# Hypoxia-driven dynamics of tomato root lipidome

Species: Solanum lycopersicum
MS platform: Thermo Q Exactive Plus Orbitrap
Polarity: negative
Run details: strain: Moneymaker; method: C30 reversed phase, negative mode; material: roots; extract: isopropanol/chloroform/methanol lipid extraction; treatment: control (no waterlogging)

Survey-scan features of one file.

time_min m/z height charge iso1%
20.25 186.887 1.2e5 - -
20.25 101.923 1.2e5 - -
20.25 196.878 1.1e5 - -
20.25 332.855 1.1e5 - -
20.25 192.890 1.1e5 - -
20.25 526.333 1.1e5 1 35
20.25 324.795 1.0e5 - -
20.25 115.923 9.5e4 - -
20.25 294.950 9.5e4 - -
20.25 331.829 8.5e4 - -
20.25 168.835 7.6e4 - -
20.25 490.786 5.8e4 - -
20.25 478.830 5.5e4 - -
20.25 190.880 5.2e4 - -
20.25 246.852 5.1e4 - -
20.28 136.890 5.1e5 - -
20.28 220.877 5.0e5 - -
20.28 216.879 4.5e5 - -
20.28 259.901 3.9e5 - -
20.28 130.928 2.8e5 - -
20.28 160.917 2.2e5 - -
20.28 334.855 2.1e5 - -
20.28 201.858 2.0e5 - -
20.28 199.850 2.0e5 - -
20.28 333.856 2.0e5 - -
20.28 187.888 1.8e5 - -
20.28 131.914 1.8e5 - -
20.28 251.885 1.6e5 - -
20.28 330.857 1.6e5 - -
20.28 322.798 1.4e5 - -
20.28 189.888 1.3e5 - -
20.28 319.873 1.3e5 - -
20.28 343.852 1.2e5 - -
20.28 209.849 1.1e5 - -
20.28 158.967 1.1e5 - -
20.28 198.864 1.0e5 - -
20.28 158.892 1.0e5 - -
20.28 210.848 1.0e5 - -
20.28 129.878 9.2e4 - -
20.28 243.853 9.0e4 - -
20.28 144.865 8.5e4 - -
20.28 206.850 8.4e4 - -
20.28 274.896 8.3e4 - -
20.28 481.335 8.3e4 - -
20.28 194.878 8.1e4 - -
20.28 193.879 7.6e4 - -
20.28 144.959 7.4e4 - -
20.28 242.906 7.0e4 - -
20.28 175.865 7.0e4 - -
20.28 312.769 6.9e4 - -
20.28 208.848 6.8e4 - -
20.28 124.990 6.4e4 - -
20.28 144.916 6.4e4 - -
20.28 163.839 6.4e4 - -
20.28 137.891 6.3e4 - -
20.28 333.825 6.2e4 - -
20.28 246.824 6.1e4 - -
20.28 248.849 6.1e4 - -
20.28 164.888 6.0e4 - -
20.28 314.766 5.8e4 - -
20.28 161.913 5.7e4 - -
20.28 172.829 5.6e4 - -
20.28 131.875 5.6e4 - -
20.28 214.846 5.6e4 - -
20.28 165.836 5.5e4 - -
20.28 190.859 5.1e4 - -
20.28 154.973 5.1e4 - -
20.31 261.914 1.7e5 - -
20.31 228.905 1.4e5 - -
20.31 183.897 1.3e5 - -
20.31 115.879 1.1e5 - -
20.31 260.899 1.0e5 - -
20.31 158.909 8.9e4 - -
20.31 150.888 7.8e4 - -
20.31 334.824 7.5e4 - -
20.31 856.652 6.8e4 - -
20.31 116.886 6.6e4 - -
20.31 397.889 5.8e4 - -
20.33 146.922 2.6e5 - -
20.33 712.610 1.1e5 1 52
20.36 827.591 7.3e4 - -
20.36 781.601 5.8e4 - -
20.42 113.023 2.7e5 - -
20.42 856.607 9.0e4 1 57
20.42 158.981 8.5e4 - -
20.44 239.129 8.4e4 - -
20.44 144.928 5.5e4 - -
20.50 437.206 2.8e5 - -
20.50 130.928 2.4e5 - -
20.50 118.935 1.6e5 - -
20.50 956.665 1.3e5 1 62
20.50 176.912 1.2e5 - -
20.50 782.524 1.2e5 1 68
20.50 543.478 1.2e5 1 45
20.50 636.592 1.0e5 - -
20.50 960.707 9.5e4 1 68
20.50 483.196 7.9e4 - -
20.50 672.571 7.8e4 - -
20.50 699.590 6.9e4 - -
20.50 878.650 6.9e4 - -
20.52 842.673 1.1e5 1 57
20.52 882.622 5.7e4 - -
20.52 144.917 5.4e4 - -
20.58 868.608 3.2e5 1 56
20.60 112.980 2.4e5 - -
20.60 112.945 2.0e5 - -
20.60 117.924 1.5e5 - -
20.60 115.915 1.2e5 - -
20.60 158.968 1.1e5 - -
20.60 112.999 7.3e4 - -
20.60 438.209 7.2e4 - -
20.60 891.687 7.0e4 - -
20.60 768.598 6.5e4 - -
20.63 737.594 3.0e5 1 51
20.63 783.600 1.8e5 1 39
20.63 146.927 1.2e5 - -
20.63 700.610 8.5e4 1 43
20.63 115.916 7.7e4 - -
20.63 814.587 5.4e4 1 81
20.66 879.636 1.5e5 1 73
20.66 239.059 1.2e5 - -
20.66 165.040 1.2e5 - -
20.66 115.960 9.6e4 - -
20.66 159.040 9.1e4 - -
20.66 112.998 8.9e4 - -
20.68 142.928 3.9e5 - -
20.68 313.079 1.0e5 - -
20.68 223.028 6.1e4 - -
20.71 116.931 5.6e4 - -
20.74 763.610 1.1e5 - -
20.74 898.654 1.1e5 1 76
20.74 809.615 7.4e4 - -
20.79 134.894 4.9e5 - -
20.79 712.610 2.5e5 1 36
20.79 780.597 2.2e5 1 49
20.79 826.587 2.0e5 1 50
20.79 853.619 7.4e4 - -
20.82 113.023 3.0e5 - -
20.82 112.980 2.4e5 - -
20.82 193.038 5.3e4 - -
20.84 206.883 8.8e4 - -
20.84 115.880 6.9e4 - -
20.84 158.911 5.7e4 - -
20.87 332.827 1.1e5 - -
20.87 772.586 5.6e4 - -
20.93 810.601 1.0e5 1 59
20.95 551.199 4.2e5 1 26
20.95 113.023 3.2e5 - -
20.95 248.960 1.7e5 - -
20.95 763.609 9.1e4 1 63
20.95 809.615 6.5e4 - -
20.98 597.189 3.4e5 - -
20.98 146.922 2.6e5 - -
20.98 127.039 1.3e5 - -
21.01 112.946 2.0e5 - -
21.01 176.912 1.1e5 - -
21.03 840.613 8.9e4 - -
21.03 158.892 8.9e4 - -
21.03 115.915 8.7e4 - -
21.03 789.625 5.6e4 1 63
21.09 527.447 2.6e5 1 37
21.09 867.636 1.3e5 1 53
21.11 872.683 3.1e5 1 60
21.11 113.023 3.1e5 - -
21.11 127.039 1.1e5 - -
21.11 158.967 8.6e4 - -
21.14 115.915 1.0e5 - -
21.14 112.998 9.6e4 - -
21.14 203.883 5.9e4 - -
21.17 258.901 4.8e5 - -
21.17 583.136 1.2e5 1 42
21.17 259.901 1.0e5 - -
21.17 798.602 1.0e5 1 58
21.17 199.850 8.7e4 - -
21.17 158.892 7.9e4 - -
21.17 144.916 5.3e4 - -
21.19 200.858 2.6e5 - -
21.19 637.589 2.3e5 1 33
21.19 751.566 8.2e4 1 52
21.19 705.577 7.2e4 - -
21.19 115.941 6.3e4 - -
21.22 116.931 6.1e4 - -
21.22 144.928 5.2e4 - -
21.25 696.615 2.6e5 1 47
21.25 764.603 1.8e5 1 55
21.25 679.567 6.1e4 - -
21.25 116.969 5.9e4 - -
21.27 113.023 2.6e5 - -
21.27 158.892 9.3e4 - -
21.27 115.960 8.4e4 - -
21.30 113.024 1.9e5 - -
21.30 336.856 1.1e5 - -
21.30 824.618 9.7e4 1 57
21.30 145.926 9.4e4 - -
21.30 159.040 8.2e4 - -
21.35 136.890 1.8e5 - -
21.35 134.921 1.4e5 - -
21.35 112.998 9.3e4 - -
21.35 333.856 7.7e4 - -
21.35 334.855 7.7e4 - -
21.38 117.918 4.2e5 - -
21.38 118.926 2.9e5 - -
21.38 130.928 2.2e5 - -
21.38 201.858 6.9e4 - -
21.38 135.894 6.8e4 - -
21.38 158.980 6.4e4 - -
21.38 116.886 6.0e4 - -
21.38 185.118 5.7e4 - -
21.41 112.945 2.0e5 - -
21.41 160.917 2.0e5 - -
21.41 974.722 1.4e5 1 56
21.41 115.879 9.3e4 - -
21.41 794.613 6.2e4 - -
21.41 824.662 5.6e4 - -
21.44 100.925 3.5e5 - -
21.44 112.981 2.3e5 - -
21.44 984.645 1.7e5 1 67
21.44 938.656 1.5e5 1 40
21.44 598.191 1.4e5 - -
21.44 127.039 1.3e5 - -
21.44 232.931 5.1e4 - -
21.46 158.969 7.2e4 - -
21.46 860.639 6.4e4 - -
21.52 684.615 3.6e5 1 43
21.52 752.603 1.6e5 1 39
21.54 946.533 5.3e4 - -
21.57 947.532 9.8e4 1 57
21.59 113.023 2.7e5 - -
21.62 896.639 1.1e5 1 57
21.65 158.983 5.6e4 - -
21.67 810.592 4.7e5 1 61
21.67 146.922 2.5e5 - -
21.67 115.916 9.0e4 - -
21.67 212.849 7.2e4 - -
21.70 332.827 1.0e5 - -
21.70 158.892 7.4e4 - -
21.70 214.909 5.4e4 - -
21.73 127.039 1.2e5 - -
21.73 336.856 1.2e5 - -
21.73 112.998 1.0e5 - -
21.73 115.879 9.1e4 - -
21.73 199.850 8.4e4 - -
21.73 236.930 7.5e4 - -
21.73 322.798 6.7e4 - -
21.73 330.857 6.5e4 - -
21.75 118.923 4.6e5 - -
21.75 200.858 2.6e5 - -
21.75 112.980 2.2e5 - -
21.75 902.694 1.3e5 1 63
21.75 900.670 1.2e5 1 43
21.75 334.855 1.1e5 - -
21.75 583.137 9.4e4 1 53
21.75 303.898 7.5e4 - -
21.75 201.858 6.9e4 - -
21.75 335.856 6.8e4 - -
21.75 256.906 6.2e4 - -
21.75 119.923 5.8e4 - -
21.78 342.855 2.1e5 - -
21.78 341.857 1.8e5 - -
21.78 259.901 1.2e5 - -
21.78 228.905 1.1e5 - -
21.78 158.892 9.3e4 - -
21.78 333.856 9.2e4 - -
21.78 343.853 6.8e4 - -
21.78 202.939 5.4e4 - -
21.78 232.044 5.4e4 - -
21.81 115.915 9.5e4 - -
21.81 160.990 9.0e4 - -
21.81 158.968 8.9e4 - -
21.81 116.931 5.7e4 - -
21.81 334.824 5.5e4 - -
21.83 884.639 3.2e5 1 55
21.83 160.934 9.2e4 - -
21.83 111.007 8.1e4 - -
21.83 158.910 7.3e4 - -
21.83 116.887 5.4e4 - -
21.86 912.670 3.0e5 1 57
21.86 112.980 2.2e5 - -
21.86 158.981 7.1e4 - -
21.89 158.968 8.1e4 - -
21.91 115.960 8.0e4 - -
21.94 165.040 1.3e5 - -
21.94 127.039 1.2e5 - -
21.94 680.618 1.1e5 1 56
21.97 134.893 4.9e5 - -
21.97 794.613 4.7e5 1 53
21.97 840.603 3.7e5 1 64
21.97 113.023 3.0e5 - -
21.97 138.018 2.8e5 - -
21.97 239.059 1.7e5 - -
21.97 313.079 9.6e4 - -
21.97 112.998 9.3e4 - -
21.97 223.028 7.8e4 - -
21.97 716.597 7.6e4 - -
21.97 115.916 7.3e4 - -
21.97 154.014 5.4e4 - -
22.00 158.892 7.9e4 - -
22.05 112.946 2.0e5 - -
22.05 371.224 1.0e5 - -
22.05 115.880 6.4e4 - -
22.08 146.922 2.8e5 - -
22.10 131.034 3.9e5 - -
22.10 854.628 1.4e5 - -
22.10 174.084 6.3e4 - -
22.16 881.651 4.4e5 1 73
22.16 884.685 1.8e5 1 55
22.16 843.636 1.2e5 1 46
22.16 384.263 1.1e5 - -
22.23 855.635 1.8e5 1 51
22.23 247.119 7.8e4 - -
22.23 673.614 6.5e4 - -
22.23 868.644 6.0e4 - -
22.26 113.925 5.1e5 - -
22.26 698.631 1.6e5 1 41
22.26 751.610 9.2e4 - -
22.26 433.369 8.8e4 - -
22.26 766.618 6.0e4 - -
22.29 112.980 2.2e5 - -
22.31 336.856 9.6e4 - -
22.31 112.998 9.4e4 - -
22.31 158.968 8.9e4 - -
22.31 251.885 7.3e4 - -
22.31 334.855 7.2e4 - -
22.31 215.092 5.6e4 - -
22.31 303.899 5.5e4 - -
22.34 258.901 3.1e5 - -
22.34 332.827 1.1e5 - -
22.34 552.202 8.3e4 - -
22.34 158.892 8.2e4 - -
22.34 160.934 8.2e4 - -
22.34 290.866 7.8e4 - -
22.34 199.850 7.4e4 - -
22.34 100.945 5.9e4 - -
22.34 322.798 5.8e4 - -
22.34 194.883 5.2e4 - -
22.37 209.849 7.0e4 - -
22.37 204.882 6.5e4 - -
22.40 778.618 1.5e5 1 42
22.40 710.631 1.4e5 - -
22.40 583.136 1.1e5 1 44
22.40 976.737 7.7e4 - -
22.40 333.856 7.1e4 - -
22.42 597.189 4.1e5 1 39
22.42 437.206 2.4e5 - -
22.42 643.179 2.3e5 - -
22.42 158.892 8.0e4 - -
22.42 294.950 6.6e4 - -
22.42 210.848 5.6e4 - -
22.42 197.962 5.3e4 - -
22.45 571.510 3.7e5 1 37
22.45 158.981 7.1e4 - -
22.48 127.039 1.2e5 - -
22.48 115.960 6.2e4 - -
22.48 200.884 6.0e4 - -
22.48 883.652 5.7e4 - -
22.48 116.931 5.1e4 - -
22.50 808.629 1.4e5 1 55
22.50 407.169 1.2e5 1 21
22.50 854.618 1.1e5 - -
22.50 888.670 9.1e4 1 53
22.53 146.922 2.7e5 - -
22.58 176.912 5.0e5 - -
22.58 843.636 4.0e5 1 58
22.58 988.739 5.2e4 1 64
22.64 976.737 2.2e5 1 57
22.64 961.548 6.6e4 1 57
22.66 113.023 2.9e5 - -
22.66 740.642 1.9e5 1 47
22.66 855.622 6.3e4 - -
22.69 698.631 8.6e4 1 48
22.72 112.945 2.0e5 - -
22.72 130.928 1.9e5 - -
22.72 157.900 1.1e5 - -
22.74 112.980 2.1e5 - -
22.74 212.849 7.7e4 - -
22.74 233.930 7.0e4 - -
22.77 916.710 2.3e5 1 52
22.77 765.625 1.9e5 1 46
22.77 811.631 1.5e5 - -
22.77 158.981 7.5e4 - -
22.77 116.968 5.1e4 - -
22.80 136.890 1.8e5 - -
22.80 159.039 7.5e4 - -
22.80 822.615 6.4e4 - -
22.82 700.602 1.3e5 1 59
22.82 727.621 1.2e5 - -
22.82 112.998 8.9e4 - -
22.82 810.556 7.7e4 1 60
22.82 135.894 6.2e4 - -
22.85 415.224 1.9e5 - -
22.85 664.623 1.3e5 1 57
22.85 844.638 7.7e4 - -
22.85 791.641 6.0e4 - -
22.88 146.922 2.8e5 - -
22.91 869.651 5.8e4 1 62
22.91 137.034 5.6e4 - -
22.93 383.259 3.9e5 - -
22.93 728.642 1.2e5 1 50
22.96 881.651 2.7e5 1 57
22.96 842.620 6.8e4 - -
